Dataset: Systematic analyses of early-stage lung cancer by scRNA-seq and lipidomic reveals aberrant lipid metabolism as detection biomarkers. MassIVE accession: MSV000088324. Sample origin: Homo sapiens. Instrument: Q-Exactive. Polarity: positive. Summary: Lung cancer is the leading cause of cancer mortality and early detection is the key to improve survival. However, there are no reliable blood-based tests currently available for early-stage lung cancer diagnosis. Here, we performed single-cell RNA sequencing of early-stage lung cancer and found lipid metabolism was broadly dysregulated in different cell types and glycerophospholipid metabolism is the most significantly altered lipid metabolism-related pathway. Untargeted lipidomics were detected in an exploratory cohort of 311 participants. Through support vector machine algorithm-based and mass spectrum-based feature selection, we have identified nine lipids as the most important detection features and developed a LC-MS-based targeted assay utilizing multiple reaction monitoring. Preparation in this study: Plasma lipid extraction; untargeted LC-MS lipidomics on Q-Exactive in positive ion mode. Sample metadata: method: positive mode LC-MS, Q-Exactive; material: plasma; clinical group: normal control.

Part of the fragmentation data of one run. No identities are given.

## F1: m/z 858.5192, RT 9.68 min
m/z (Th)	Abundance
60.082	44
71.074	22
86.097	239
125.000	120
184.074	999
185.078	28
198.090	69
858.520	200

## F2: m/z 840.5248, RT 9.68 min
m/z (Th)	Abundance
60.082	49
71.074	32
86.097	257
91.931	53
125.000	117
184.074	999
185.077	38

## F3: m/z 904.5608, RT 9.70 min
m/z (Th)	Abundance
86.097	180
125.000	105
184.074	999
185.078	35
198.090	25
904.564	130

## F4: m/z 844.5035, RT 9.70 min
m/z (Th)	Abundance
60.082	37
86.097	183
91.930	21
125.000	100
184.074	999
185.078	26
844.503	83

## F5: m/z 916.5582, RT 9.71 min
m/z (Th)	Abundance
86.097	204
125.000	107
184.074	999
185.078	35
469.330	26
848.562	23
880.582	31
916.554	104

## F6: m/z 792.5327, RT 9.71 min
m/z (Th)	Abundance
60.082	37
86.097	237
91.933	26
125.000	108
184.074	999
185.077	29
792.532	188

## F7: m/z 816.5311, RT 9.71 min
m/z (Th)	Abundance
60.082	44
86.097	225
91.929	33
125.000	128
184.074	999
185.078	67
816.534	145

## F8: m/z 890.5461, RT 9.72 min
m/z (Th)	Abundance
86.097	177
125.000	101
184.074	999
185.078	36
890.547	133

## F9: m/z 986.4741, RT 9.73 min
m/z (Th)	Abundance
71.074	26
86.097	198
91.932	22
125.000	145
184.074	999
185.078	70
986.489	125

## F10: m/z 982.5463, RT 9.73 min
m/z (Th)	Abundance
71.074	20
86.097	212
91.933	30
125.000	131
184.074	999
185.078	42
946.551	24
982.550	164

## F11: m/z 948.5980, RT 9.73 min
m/z (Th)	Abundance
86.097	183
125.000	101
184.074	999
185.078	43
890.547	226
891.550	73

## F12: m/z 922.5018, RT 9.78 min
m/z (Th)	Abundance
86.097	201
87.100	21
91.929	31
125.000	119
184.074	999
185.078	96
922.504	74

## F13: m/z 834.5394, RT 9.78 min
m/z (Th)	Abundance
86.097	219
91.928	24
91.933	30
125.001	94
146.982	58
184.074	999
185.078	26
615.494	94
616.502	29
834.539	136

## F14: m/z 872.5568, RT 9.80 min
m/z (Th)	Abundance
86.097	185
125.000	101
184.074	999
185.077	28
872.557	96

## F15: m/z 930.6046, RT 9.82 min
m/z (Th)	Abundance
86.097	198
125.001	99
184.074	999
185.077	42
872.561	138
873.560	54

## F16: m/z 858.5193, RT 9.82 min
m/z (Th)	Abundance
60.082	43
86.097	230
125.000	86
184.074	999
185.078	34
198.090	65
858.521	173

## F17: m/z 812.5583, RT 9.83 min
m/z (Th)	Abundance
60.082	32
86.097	175
125.000	85
184.074	999
185.077	36
812.558	111

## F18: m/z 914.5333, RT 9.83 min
m/z (Th)	Abundance
86.097	325
91.931	76
125.000	111
146.982	107
184.074	999
185.077	48
657.506	191
658.509	91
855.449	66
914.533	305

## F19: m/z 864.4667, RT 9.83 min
m/z (Th)	Abundance
60.082	40
86.097	205
125.000	121
184.074	999
185.078	58
864.467	97

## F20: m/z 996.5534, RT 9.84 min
m/z (Th)	Abundance
86.097	236
91.933	61
104.108	41
125.001	120
184.074	999
185.078	51
996.561	100

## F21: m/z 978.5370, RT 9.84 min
m/z (Th)	Abundance
86.097	226
87.101	30
91.928	59
91.935	24
125.000	121
184.074	999
185.078	63
920.509	43
978.542	137

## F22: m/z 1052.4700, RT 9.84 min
m/z (Th)	Abundance
86.097	226
98.985	22
125.001	129
184.074	999
185.077	38
1052.468	230

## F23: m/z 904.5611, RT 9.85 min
m/z (Th)	Abundance
86.097	197
91.931	33
125.000	102
184.074	999
185.078	26
904.563	132

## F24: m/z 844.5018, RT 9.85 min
m/z (Th)	Abundance
60.082	38
86.097	218
91.929	43
125.000	130
184.074	999
185.077	46
844.501	78

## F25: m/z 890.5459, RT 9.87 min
m/z (Th)	Abundance
86.097	193
125.000	107
184.074	999
185.077	35
890.547	155

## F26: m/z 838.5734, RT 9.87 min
m/z (Th)	Abundance
60.082	44
86.097	177
125.000	103
184.074	999
185.078	36
838.575	86

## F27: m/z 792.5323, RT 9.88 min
m/z (Th)	Abundance
60.082	44
86.097	233
91.934	29
104.107	20
125.000	106
184.074	999
185.077	28
756.555	27
792.532	173

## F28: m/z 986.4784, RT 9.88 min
m/z (Th)	Abundance
86.097	197
125.000	119
184.074	999
185.078	53
950.502	20
986.483	122

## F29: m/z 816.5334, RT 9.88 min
m/z (Th)	Abundance
60.082	45
71.074	23
86.097	274
91.929	31
125.000	112
184.074	999
185.077	51
816.534	177

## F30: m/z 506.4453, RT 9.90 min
m/z (Th)	Abundance
59.061	999
60.065	25
164.084	55
165.092	115
430.382	198
431.386	41

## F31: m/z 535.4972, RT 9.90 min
m/z (Th)	Abundance
88.113	999
89.116	65
164.084	111
165.092	196
205.123	30
430.382	303
431.384	50

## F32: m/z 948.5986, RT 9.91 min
m/z (Th)	Abundance
86.097	196
125.001	113
184.074	999
185.078	30
890.548	210
891.547	70

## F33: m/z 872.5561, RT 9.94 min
m/z (Th)	Abundance
86.097	191
125.000	115
184.074	999
185.078	27
872.553	106

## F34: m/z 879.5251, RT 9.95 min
m/z (Th)	Abundance
71.074	21
86.097	170
91.930	186
125.000	78
184.074	999
185.077	67
879.522	131

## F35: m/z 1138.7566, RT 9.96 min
m/z (Th)	Abundance
107.050	507
163.112	999
184.074	552
219.175	978
563.226	612
619.290	349
675.348	404
731.420	464
787.479	194
1138.747	589

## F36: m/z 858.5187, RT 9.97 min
m/z (Th)	Abundance
60.082	45
86.097	217
91.931	43
125.000	109
184.074	999
185.078	25
198.089	23
413.267	27
858.517	113

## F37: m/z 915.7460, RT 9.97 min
m/z (Th)	Abundance
86.097	239
125.000	85
146.982	46
184.074	999
469.375	775
470.380	142
657.510	48
658.513	59
848.555	31
880.582	55

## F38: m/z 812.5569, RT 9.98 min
m/z (Th)	Abundance
60.082	34
86.097	172
125.000	103
184.074	999
185.077	33
812.555	87

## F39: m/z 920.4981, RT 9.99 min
m/z (Th)	Abundance
86.097	198
125.000	112
184.074	999
185.078	54
920.503	87

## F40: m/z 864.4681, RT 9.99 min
m/z (Th)	Abundance
60.082	35
86.097	207
125.000	113
184.074	999
185.078	64

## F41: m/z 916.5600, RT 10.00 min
m/z (Th)	Abundance
86.097	226
91.929	35
125.001	102
184.074	999
469.375	403
470.377	166
658.510	40
848.559	35
880.586	43
916.549	107

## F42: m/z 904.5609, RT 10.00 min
m/z (Th)	Abundance
86.097	241
91.929	48
125.000	112
184.074	999
185.078	61
198.090	96
904.564	120

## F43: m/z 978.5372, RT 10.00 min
m/z (Th)	Abundance
71.074	35
86.097	282
91.932	31
104.107	28
125.001	124
184.074	999
185.078	72
920.500	49
921.507	32
978.540	180

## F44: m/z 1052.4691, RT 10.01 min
m/z (Th)	Abundance
86.097	232
125.000	144
184.074	999
185.077	53
1052.468	249

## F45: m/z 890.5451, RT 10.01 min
m/z (Th)	Abundance
86.097	160
125.000	92
184.074	999
185.078	27
890.547	178

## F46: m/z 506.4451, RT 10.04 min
m/z (Th)	Abundance
59.061	999
60.065	24
164.084	66
165.092	125
430.382	205
431.385	51

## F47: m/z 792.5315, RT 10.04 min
m/z (Th)	Abundance
60.082	44
86.097	244
91.932	27
125.000	111
184.074	999
185.078	29
792.533	209

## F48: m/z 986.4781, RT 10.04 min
m/z (Th)	Abundance
71.074	22
86.097	233
125.000	128
184.074	999
185.078	59
950.508	25
986.484	117

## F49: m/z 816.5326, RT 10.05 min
m/z (Th)	Abundance
60.082	38
86.097	240
91.933	21
125.000	134
184.074	999
185.078	33
816.534	213

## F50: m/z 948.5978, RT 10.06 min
m/z (Th)	Abundance
86.097	184
125.000	105
184.074	999
185.078	34
890.546	267
891.549	77

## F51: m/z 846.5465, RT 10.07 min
m/z (Th)	Abundance
86.097	338
91.931	96
125.000	101
146.982	196
184.074	999
185.078	78
627.498	210
628.496	55
810.565	131
811.560	50

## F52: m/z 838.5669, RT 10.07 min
m/z (Th)	Abundance
60.082	30
86.097	199
125.000	104
184.074	999
185.077	30
198.089	57
341.306	29
838.577	65

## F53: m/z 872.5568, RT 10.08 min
m/z (Th)	Abundance
86.097	185
125.000	105
184.074	999
185.078	26
872.553	104

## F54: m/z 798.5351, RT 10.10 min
m/z (Th)	Abundance
59.061	36
60.082	27
86.097	174
91.930	22
125.000	104
184.074	999
185.078	34
798.545	78

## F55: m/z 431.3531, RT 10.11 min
m/z (Th)	Abundance
57.071	162
71.086	193
85.102	136
151.076	282
165.055	134
165.092	415
167.071	999
193.087	120
207.102	115
431.351	915

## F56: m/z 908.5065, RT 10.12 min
m/z (Th)	Abundance
86.097	215
88.113	28
102.128	32
125.001	106
184.074	999
185.078	46
908.511	88

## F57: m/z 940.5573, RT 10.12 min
m/z (Th)	Abundance
86.097	296
91.931	23
125.000	98
146.983	95
184.074	999
185.077	54
685.541	195
686.540	65
881.474	51
940.571	226

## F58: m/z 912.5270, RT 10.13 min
m/z (Th)	Abundance
71.074	63
86.097	400
125.000	132
146.982	191
184.074	999
643.488	83
657.509	424
658.510	129
853.450	126
912.529	449

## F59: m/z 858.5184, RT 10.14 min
m/z (Th)	Abundance
60.082	36
86.097	199
91.934	27
125.001	93
184.074	999
185.078	45
599.506	28
858.522	109

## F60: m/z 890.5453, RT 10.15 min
m/z (Th)	Abundance
86.097	205
125.000	114
184.074	999
185.078	28
890.546	151
